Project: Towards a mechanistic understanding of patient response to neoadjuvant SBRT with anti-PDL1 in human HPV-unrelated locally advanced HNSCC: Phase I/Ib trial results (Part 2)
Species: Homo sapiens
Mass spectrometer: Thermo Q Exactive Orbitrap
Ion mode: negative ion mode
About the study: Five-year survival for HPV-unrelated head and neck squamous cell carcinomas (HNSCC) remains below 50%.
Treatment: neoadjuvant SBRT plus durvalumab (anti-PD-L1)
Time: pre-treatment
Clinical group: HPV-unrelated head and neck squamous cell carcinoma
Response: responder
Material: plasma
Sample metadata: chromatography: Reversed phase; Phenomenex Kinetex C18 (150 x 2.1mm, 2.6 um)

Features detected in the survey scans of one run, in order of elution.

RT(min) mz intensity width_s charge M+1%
2.19 156.038 7.3e4 19 - -
2.19 192.052 7.2e4 14 - -
2.19 153.020 6.8e4 16 - -
2.19 195.030 6.7e4 12 - -
2.19 189.052 6.3e4 19 - -
2.19 254.079 6.0e4 19 - -
2.19 213.041 5.8e4 18 - -
2.19 147.006 5.7e4 19 - -
2.19 206.031 5.7e4 20 - -
2.19 174.005 4.9e4 8 - -
2.19 186.053 4.9e4 14 - -
2.19 211.062 4.9e4 17 - -
2.19 198.029 4.6e4 8 - -
2.19 143.047 4.6e4 19 - -
2.19 235.037 4.5e4 18 - -
2.19 126.008 4.5e4 20 - -
2.19 143.018 4.1e4 19 - -
2.19 164.009 4.0e4 11 - -
2.19 91.005 4.0e4 6 - -
2.19 203.044 4.0e4 2 - -
2.19 173.022 3.9e4 3 - -
2.19 173.029 3.9e4 24 - -
2.19 268.095 3.7e4 4 - -
2.19 153.041 3.7e4 9 - -
2.19 150.049 3.7e4 6 - -
2.19 239.032 3.6e4 4 - -
2.19 249.064 3.4e4 4 - -
2.20 135.042 6.4e4 18 - -
2.20 217.047 5.5e4 17 - -
2.20 188.033 4.2e4 15 - -
2.20 112.014 4.1e4 18 - -
2.20 136.038 3.3e4 8 - -
2.20 161.022 3.2e4 6 - -
2.20 204.052 1.5e5 19 - -
2.20 235.073 8.2e4 19 - -
2.20 226.048 5.0e4 19 - -
2.20 175.049 3.9e4 6 - -
2.20 131.023 3.9e4 5 - -
2.20 254.043 3.4e4 6 - -
2.20 172.033 3.0e4 2 - -
2.21 169.015 2.1e5 17 - -
2.21 171.138 1.9e5 1 - -
2.21 202.036 1.8e5 18 - -
2.21 171.041 1.7e5 23 - -
2.21 189.041 1.7e5 19 - -
2.21 155.023 1.7e5 24 - -
2.21 160.014 1.5e5 20 - -
2.21 165.020 1.3e5 18 - -
2.21 193.026 1.2e5 19 - -
2.21 192.031 1.0e5 18 - -
2.21 156.019 9.7e4 18 - -
2.21 144.039 9.3e4 24 - -
2.21 206.046 8.8e4 19 - -
2.21 170.035 8.2e4 17 - -
2.21 156.007 7.6e4 19 - -
2.21 157.034 6.5e4 19 - -
2.21 250.048 6.3e4 18 - -
2.21 197.021 5.8e4 19 - -
2.21 194.034 5.7e4 18 - -
2.21 143.024 5.7e4 19 - -
2.21 174.017 5.0e4 19 - -
2.21 249.053 5.0e4 19 - -
2.21 169.034 4.5e4 6 - -
2.21 209.046 3.9e4 16 - -
2.21 189.060 3.8e4 28 - -
2.21 164.028 3.5e4 6 - -
2.21 187.025 1.2e5 20 - -
2.21 224.057 8.1e4 19 - -
2.21 222.042 7.8e4 19 - -
2.21 197.034 7.1e4 18 - -
2.21 159.054 6.9e4 18 - -
2.21 147.019 6.2e4 10 - -
2.21 133.003 5.7e4 19 - -
2.21 224.032 4.6e4 18 - -
2.21 236.058 4.6e4 10 - -
2.21 100.022 4.5e4 7 - -
2.21 186.030 4.2e4 9 - -
2.21 181.015 3.4e4 10 - -
2.23 174.049 6.2e4 1 - -
2.23 210.065 5.0e4 16 - -
2.23 173.070 4.3e4 2 - -
2.23 226.061 3.9e4 16 - -
2.23 92.032 3.8e4 20 - -
2.23 200.045 3.7e4 3 - -
2.23 211.049 4.0e4 20 - -
2.24 112.003 4.3e4 4 - -
2.24 212.021 3.9e4 16 - -
2.24 114.018 3.5e4 5 - -
2.24 199.045 3.4e4 3 - -
2.24 86.023 3.3e4 4 - -
2.24 147.049 2.7e4 1 - -
2.25 180.031 2.0e5 24 - -
2.25 209.021 6.5e4 17 - -
2.25 226.036 4.8e4 16 - -
2.26 199.037 2.2e5 19 - -
2.26 154.027 2.0e5 9 - -
2.26 236.069 1.5e5 19 - -
2.26 222.053 1.4e5 24 - -
2.26 196.026 1.3e5 19 - -
2.26 215.068 1.3e5 17 - -
2.26 145.038 1.3e5 19 - -
2.26 145.027 1.3e5 24 - -
2.26 210.041 1.2e5 19 - -
2.26 214.036 1.2e5 18 - -
2.26 224.068 1.2e5 14 - -
2.26 188.020 1.2e5 17 - -
2.26 208.062 1.1e5 24 - -
2.26 237.053 1.1e5 19 - -
2.26 181.026 1.1e5 19 - -
2.26 210.053 1.0e5 17 - -
2.26 229.047 9.7e4 18 - -
2.26 201.041 9.3e4 16 - -
2.26 160.033 9.2e4 19 - -
2.26 168.043 8.5e4 19 - -
2.26 158.059 8.1e4 20 - -
2.26 238.048 7.8e4 24 - -
2.26 241.048 7.7e4 17 - -
2.26 212.068 7.4e4 18 - -
2.26 228.052 7.3e4 16 - -
2.26 162.049 7.0e4 19 - -
2.26 170.022 7.0e4 18 - -
2.26 243.063 6.9e4 19 - -
2.26 140.012 6.9e4 16 - -
2.26 175.044 6.7e4 19 - -
2.26 199.049 6.7e4 17 - -
2.26 161.033 6.6e4 18 - -
2.26 185.021 6.6e4 19 - -
2.26 467.286 6.5e4 10 - -
2.26 122.011 6.4e4 17 - -
2.26 159.041 6.3e4 17 - -
2.26 222.078 6.2e4 17 - -
2.26 233.058 6.0e4 19 - -
2.26 127.016 5.6e4 16 - -
2.26 185.010 5.5e4 18 - -
2.26 231.063 5.2e4 19 - -
2.26 188.045 4.8e4 17 - -
2.26 220.062 4.8e4 20 - -
2.26 103.013 4.7e4 13 - -
2.26 131.024 4.5e4 7 - -
2.26 208.050 4.5e4 16 - -
2.26 196.038 4.2e4 24 - -
2.26 279.075 3.7e4 8 - -
2.26 275.080 3.7e4 16 - -
2.26 205.036 3.3e4 5 - -
2.26 178.025 3.2e4 2 - -
2.26 105.032 2.0e5 18 - -
2.26 212.057 1.9e5 19 - -
2.26 453.271 1.7e5 13 1 34
2.26 132.006 1.6e5 19 - -
2.26 197.154 1.3e5 2 - -
2.26 170.010 1.2e5 19 - -
2.26 238.084 1.1e5 15 - -
2.26 117.027 9.6e4 19 - -
2.26 115.029 8.5e4 17 - -
2.26 208.037 8.1e4 16 - -
2.26 94.011 7.7e4 18 - -
2.26 171.018 7.5e4 18 - -
2.26 176.045 7.0e4 17 - -
2.26 173.065 6.9e4 17 - -
2.26 253.809 6.9e4 11 - -
2.26 365.218 6.8e4 9 - -
2.26 180.040 6.5e4 19 - -
2.26 189.028 6.0e4 17 - -
2.26 262.084 5.3e4 19 - -
2.26 266.116 5.2e4 10 - -
2.26 105.027 5.1e4 18 - -
2.26 136.998 5.0e4 17 - -
2.26 185.070 4.4e4 20 - -
2.26 255.063 4.4e4 18 - -
2.26 110.023 4.2e4 5 - -
2.26 132.043 4.2e4 24 - -
2.26 260.069 3.9e4 9 - -
2.26 164.029 3.9e4 2 - -
2.26 228.064 3.8e4 18 - -
2.26 197.069 3.4e4 4 - -
2.26 122.054 3.3e4 9 - -
2.27 351.203 2.0e5 9 - -
2.27 134.893 1.1e5 3 - -
2.27 105.008 9.9e4 19 - -
2.27 227.104 8.7e4 4 - -
2.27 443.242 7.4e4 7 - -
2.27 266.080 6.3e4 18 - -
2.27 830.592 6.2e4 2 - -
2.27 305.197 5.6e4 13 - -
2.27 240.100 5.3e4 17 - -
2.27 172.070 5.0e4 8 - -
2.27 243.100 4.6e4 4 - -
2.27 279.111 4.2e4 2 - -
2.27 238.073 3.9e4 4 - -
2.27 215.057 3.4e4 4 - -
2.27 236.032 3.3e4 5 - -
2.27 207.042 1.8e5 24 - -
2.27 142.022 1.1e5 18 - -
2.27 239.068 1.1e5 20 - -
2.27 118.023 7.4e4 18 - -
2.27 157.027 5.2e4 18 - -
2.27 184.038 5.2e4 18 - -
2.27 181.039 4.6e4 15 - -
2.27 240.052 3.9e4 3 - -
2.27 193.051 3.6e4 7 - -
